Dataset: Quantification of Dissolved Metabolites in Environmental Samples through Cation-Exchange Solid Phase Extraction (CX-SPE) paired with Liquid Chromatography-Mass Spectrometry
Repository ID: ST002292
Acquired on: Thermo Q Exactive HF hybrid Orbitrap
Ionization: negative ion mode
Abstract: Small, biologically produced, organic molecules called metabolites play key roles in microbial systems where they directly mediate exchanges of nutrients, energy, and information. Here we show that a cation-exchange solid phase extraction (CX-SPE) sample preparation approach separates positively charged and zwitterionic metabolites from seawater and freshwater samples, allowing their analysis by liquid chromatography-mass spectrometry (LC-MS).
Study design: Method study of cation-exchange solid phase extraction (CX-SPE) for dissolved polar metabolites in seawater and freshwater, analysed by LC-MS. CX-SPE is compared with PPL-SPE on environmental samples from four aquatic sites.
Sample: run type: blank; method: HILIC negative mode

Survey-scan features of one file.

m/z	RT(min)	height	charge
186.078	6.17	2.9e5	-
90.009	6.17	2.7e5	-
93.008	6.17	2.0e5	-
175.062	6.17	2.0e5	-
69.008	6.17	1.1e5	-
185.083	6.17	1.1e5	-
133.040	6.17	1.1e5	-
221.984	6.17	1.0e5	-
161.046	6.17	9.4e4	-
142.040	6.17	8.4e4	-
119.024	6.17	8.4e4	-
191.094	6.17	7.7e4	-
174.067	6.17	7.2e4	-
203.094	6.17	7.1e4	-
204.089	6.17	7.1e4	-
191.057	6.17	6.6e4	-
98.035	6.17	6.6e4	-
151.062	6.17	6.3e4	-
211.074	6.17	6.2e4	-
243.100	6.17	6.0e4	-
201.089	6.17	5.7e4	-
155.035	6.17	5.6e4	-
212.019	6.17	5.3e4	-
230.105	6.17	4.8e4	-
189.089	6.17	4.6e4	-
210.060	6.18	1.3e5	-
61.003	6.18	1.3e5	-
110.024	6.18	1.1e5	-
152.035	6.18	4.4e4	-
99.055	6.18	4.2e4	-
68.024	6.20	5.1e4	-
61.027	6.20	5.0e4	-
411.091	6.20	4.7e4	-
137.046	6.20	4.3e4	-
123.067	6.22	1.6e5	-
160.062	6.22	1.2e5	-
190.073	6.22	1.2e5	-
165.078	6.22	9.2e4	-
237.090	6.22	7.1e4	-
200.058	6.22	6.7e4	-
199.074	6.22	6.2e4	-
61.036	6.22	5.9e4	-
179.057	6.22	5.1e4	-
94.963	6.22	4.5e4	-
178.062	6.22	4.5e4	-
125.071	6.22	4.2e4	-
229.084	6.22	4.2e4	-
147.056	6.22	4.2e4	-
203.493	6.23	6.7e4	-
238.128	6.25	6.4e4	-
123.019	6.25	5.9e4	-
242.105	6.25	4.9e4	-
170.046	6.25	4.2e4	-
215.093	6.26	4.3e4	-
136.862	6.26	4.1e4	-
96.008	6.28	8.4e4	-
153.981	6.28	8.1e4	-
188.094	6.28	7.5e4	-
84.019	6.28	7.0e4	-
176.083	6.28	6.6e4	-
152.010	6.28	6.1e4	-
116.959	6.28	4.2e4	-
122.035	6.29	2.4e5	-
144.056	6.29	2.0e5	-
172.062	6.29	1.8e5	-
116.934	6.29	1.8e5	-
198.078	6.29	1.8e5	-
162.067	6.29	1.7e5	-
89.013	6.29	1.4e5	-
119.061	6.29	1.1e5	-
216.089	6.29	1.1e5	-
202.073	6.29	1.1e5	-
210.079	6.29	1.1e5	-
183.067	6.29	9.5e4	-
146.500	6.29	9.0e4	-
158.047	6.29	8.6e4	-
473.284	6.29	7.6e4	-
224.093	6.29	7.2e4	-
115.029	6.29	6.7e4	-
117.045	6.29	5.6e4	-
227.105	6.29	5.4e4	-
212.132	6.29	5.0e4	-
197.083	6.29	4.9e4	-
255.501	6.29	4.8e4	-
94.997	6.29	4.6e4	-
225.077	6.29	4.5e4	-
176.057	6.29	4.2e4	-
151.039	6.29	4.1e4	-
167.002	6.31	1.6e5	-
132.867	6.31	1.2e5	-
194.940	6.31	6.7e4	-
149.083	6.31	5.7e4	-
139.051	6.31	5.4e4	-
198.954	6.31	4.7e4	-
241.085	6.31	4.1e4	-
79.956	6.33	2.9e5	-
205.509	6.33	2.2e5	2
168.495	6.33	1.4e5	-
226.018	6.33	1.3e5	-
212.018	6.33	4.7e4	-
143.034	6.34	9.9e4	-
61.002	6.37	1.7e5	-
239.140	6.37	1.3e5	-
137.024	6.37	5.0e4	-
114.935	6.40	2.9e5	-
167.053	6.40	1.1e5	-
235.122	6.40	1.1e5	-
136.942	6.40	6.7e4	-
164.035	6.42	3.1e5	-
136.991	6.42	9.0e4	-
156.066	6.42	7.4e4	-
199.007	6.42	6.2e4	-
275.093	6.42	5.5e4	-
94.962	6.42	4.4e4	-
312.173	6.42	4.3e4	-
127.076	6.42	4.3e4	-
206.005	6.44	1.1e5	-
61.017	6.44	9.7e4	-
120.045	6.44	9.3e4	-
206.163	6.44	8.9e4	-
188.004	6.45	2.9e5	-
185.045	6.45	8.6e4	-
146.055	6.47	5.2e4	-
150.030	6.47	4.2e4	-
114.935	6.48	3.4e5	-
108.019	6.48	1.1e5	-
85.040	6.48	5.4e4	-
94.004	6.48	4.9e4	-
188.506	6.50	7.8e4	-
61.027	6.50	4.9e4	-
172.991	6.55	2.0e5	-
244.029	6.55	6.8e4	-
61.027	6.59	5.6e4	-
191.511	6.61	1.5e5	-
272.019	6.61	1.5e5	-
224.013	6.61	1.3e5	-
248.055	6.61	1.0e5	-
107.060	6.61	9.8e4	-
141.001	6.61	9.0e4	-
286.913	6.61	7.8e4	-
178.054	6.61	5.2e4	-
173.002	6.61	5.0e4	-
114.935	6.62	3.2e5	-
254.013	6.62	2.8e5	-
226.109	6.62	1.3e5	-
149.060	6.62	1.1e5	-
288.059	6.62	7.2e4	-
110.939	6.62	6.3e4	-
231.034	6.62	5.3e4	-
170.082	6.62	4.7e4	-
192.007	6.64	6.7e4	-
76.987	6.66	4.8e4	-
199.062	6.66	4.5e4	-
193.050	6.69	3.5e5	1
215.129	6.69	9.1e4	-
123.067	6.70	1.1e5	-
293.177	6.70	9.9e4	-
109.051	6.70	6.1e4	-
288.910	6.70	5.6e4	-
142.040	6.70	5.6e4	-
125.899	6.72	7.4e4	-
112.039	6.72	6.0e4	-
94.040	6.72	5.2e4	-
137.046	6.72	4.9e4	-
221.155	6.72	4.5e4	-
114.935	6.73	3.3e5	-
188.939	6.73	6.6e4	-
155.946	6.73	6.3e4	-
229.018	6.73	6.1e4	-
269.042	6.73	4.3e4	-
196.065	6.75	1.0e5	-
166.957	6.75	6.1e4	-
269.104	6.75	4.7e4	-
189.992	6.77	9.9e4	-
147.029	6.78	5.3e4	-
355.099	6.80	1.3e5	-
113.035	6.80	9.8e4	-
212.016	6.80	5.2e4	-
114.935	6.81	3.2e5	-
183.983	6.81	2.4e5	-
157.025	6.81	2.0e5	-
378.146	6.81	6.1e4	-
184.001	6.81	6.1e4	-
167.053	6.83	1.6e5	-
232.925	6.83	1.5e5	-
197.999	6.83	7.9e4	-
312.012	6.83	7.9e4	-
162.960	6.83	5.8e4	-
237.090	6.83	5.4e4	-
242.105	6.83	4.9e4	-
227.105	6.83	4.4e4	-
169.098	6.84	3.6e5	-
174.954	6.84	8.2e4	-
94.997	6.84	4.7e4	-
165.041	6.84	4.3e4	-
141.019	6.84	4.2e4	-
90.009	6.86	1.7e5	-
161.002	6.86	1.1e5	-
193.073	6.86	4.3e4	-
284.981	6.91	7.4e4	-
